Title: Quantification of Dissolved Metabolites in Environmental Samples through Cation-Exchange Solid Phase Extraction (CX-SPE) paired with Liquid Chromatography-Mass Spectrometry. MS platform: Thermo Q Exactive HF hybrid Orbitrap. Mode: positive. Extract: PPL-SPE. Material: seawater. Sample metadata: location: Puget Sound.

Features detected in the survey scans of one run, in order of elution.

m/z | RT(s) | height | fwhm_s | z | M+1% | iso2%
355.102 | 235 | 1.9e4 | 8 | - | - | -
339.345 | 236 | 1.4e5 | 238 | - | - | -
121.065 | 236 | 5.6e4 | 5 | - | - | -
315.301 | 236 | 5.6e4 | 21 | - | - | -
186.149 | 236 | 4.5e4 | 7 | - | - | -
98.097 | 236 | 3.9e4 | 15 | - | - | -
196.133 | 236 | 3.9e4 | 6 | - | - | -
200.164 | 236 | 3.2e4 | 8 | - | - | -
140.107 | 236 | 3.1e4 | 27 | - | - | -
105.070 | 236 | 2.8e4 | 30 | - | - | -
248.149 | 236 | 2.8e4 | 19 | - | - | -
158.118 | 236 | 2.7e4 | 36 | - | - | -
256.264 | 236 | 2.5e4 | 50 | - | - | -
189.123 | 236 | 2.5e4 | 6 | - | - | -
241.118 | 236 | 2.5e4 | 22 | - | - | -
289.176 | 236 | 2.5e4 | 7 | - | - | -
222.149 | 236 | 2.3e4 | 23 | - | - | -
154.123 | 236 | 2.3e4 | 9 | - | - | -
242.139 | 236 | 2.2e4 | 6 | - | - | -
230.248 | 237 | 1.2e5 | 18 | - | - | -
297.181 | 237 | 8.5e4 | 7 | - | - | -
184.133 | 237 | 4.0e4 | 10 | - | - | -
107.050 | 237 | 3.8e4 | 136 | - | - | -
152.107 | 237 | 3.3e4 | 21 | - | - | -
198.112 | 237 | 3.1e4 | 90 | - | - | -
144.175 | 237 | 2.9e4 | 11 | - | - | -
258.279 | 237 | 2.7e4 | 13 | - | - | -
82.066 | 237 | 2.4e4 | 10 | - | - | -
179.118 | 237 | 2.3e4 | 6 | - | - | -
155.082 | 237 | 2.2e4 | 14 | - | - | -
219.174 | 237 | 2.1e4 | 14 | - | - | -
140.143 | 237 | 2.0e4 | 7 | - | - | -
147.092 | 237 | 2.0e4 | 7 | - | - | -
200.128 | 238 | 2.5e4 | 8 | - | - | -
167.118 | 238 | 2.4e4 | 19 | - | - | -
164.093 | 239 | 2.0e4 | 28 | - | - | -
251.103 | 239 | 2.0e4 | 8 | - | - | -
245.113 | 239 | 2.5e4 | 8 | - | - | -
295.129 | 239 | 2.4e4 | 35 | - | - | -
261.122 | 239 | 2.4e4 | 6 | - | - | -
175.098 | 239 | 2.3e4 | 20 | - | - | -
331.201 | 239 | 2.2e4 | 9 | - | - | -
143.118 | 239 | 2.0e4 | 20 | - | - | -
176.092 | 239 | 1.9e4 | 14 | - | - | -
218.103 | 239 | 1.9e4 | 8 | - | - | -
145.097 | 240 | 2.7e4 | 64 | - | - | -
188.092 | 240 | 2.1e4 | 19 | - | - | -
371.327 | 240 | 1.8e4 | 9 | - | - | -
275.277 | 241 | 4.0e4 | 206 | - | - | -
182.118 | 241 | 2.6e4 | 49 | - | - | -
132.056 | 241 | 2.1e4 | 25 | - | - | -
316.175 | 242 | 3.0e4 | 29 | - | - | -
179.035 | 242 | 2.6e4 | 22 | - | - | -
288.144 | 242 | 2.5e4 | 56 | - | - | -
198.149 | 243 | 2.8e4 | 194 | - | - | -
251.055 | 243 | 2.6e4 | 20 | - | - | -
411.261 | 243 | 2.4e4 | 12 | - | - | -
85.040 | 243 | 2.3e4 | 38 | - | - | -
174.112 | 243 | 1.9e4 | 12 | - | - | -
94.053 | 243 | 1.8e4 | 7 | - | - | -
190.123 | 244 | 1.4e5 | 17 | - | - | -
126.055 | 244 | 2.1e4 | 18 | - | - | -
100.087 | 244 | 2.1e4 | 18 | - | - | -
430.019 | 244 | 2.0e4 | 22 | - | - | -
352.321 | 244 | 2.0e4 | 7 | - | - | -
227.102 | 244 | 1.9e4 | 8 | - | - | -
167.093 | 245 | 2.7e4 | 67 | - | - | -
108.056 | 245 | 2.4e4 | 22 | - | - | -
236.081 | 246 | 3.4e4 | 77 | - | - | -
406.056 | 246 | 2.0e4 | 12 | - | - | -
134.097 | 246 | 2.0e4 | 8 | - | - | -
335.159 | 246 | 1.9e4 | 6 | - | - | -
284.197 | 247 | 3.5e4 | 258 | - | - | -
168.065 | 247 | 2.7e4 | 25 | - | - | -
265.118 | 247 | 2.6e4 | 41 | - | - | -
161.005 | 247 | 2.5e4 | 9 | - | - | -
279.159 | 247 | 2.4e4 | 30 | - | - | -
234.185 | 247 | 2.1e4 | 17 | - | - | -
439.211 | 247 | 2.1e4 | 10 | - | - | -
431.385 | 248 | 4.9e4 | 179 | - | - | -
209.154 | 248 | 3.8e4 | 293 | - | - | -
208.097 | 248 | 2.8e4 | 197 | - | - | -
180.113 | 248 | 2.3e4 | 27 | - | - | -
339.264 | 248 | 2.3e4 | 52 | - | - | -
255.207 | 248 | 2.3e4 | 11 | - | - | -
244.154 | 248 | 2.1e4 | 8 | - | - | -
506.039 | 248 | 1.9e4 | 11 | - | - | -
289.176 | 248 | 1.9e4 | 9 | - | - | -
277.199 | 249 | 4.8e4 | 265 | - | - | -
98.985 | 249 | 4.3e4 | 262 | - | - | -
353.207 | 249 | 4.0e4 | 130 | - | - | -
216.095 | 249 | 3.2e4 | 65 | - | - | -
224.100 | 249 | 3.1e4 | 77 | - | - | -
398.994 | 249 | 2.4e4 | 24 | - | - | -
245.079 | 249 | 2.1e4 | 12 | - | - | -
127.050 | 249 | 2.1e4 | 25 | - | - | -
236.128 | 249 | 1.9e4 | 34 | - | - | -
241.119 | 249 | 1.8e4 | 14 | - | - | -
245.095 | 249 | 1.8e4 | 9 | - | - | -
141.102 | 249 | 1.8e4 | 11 | - | - | -
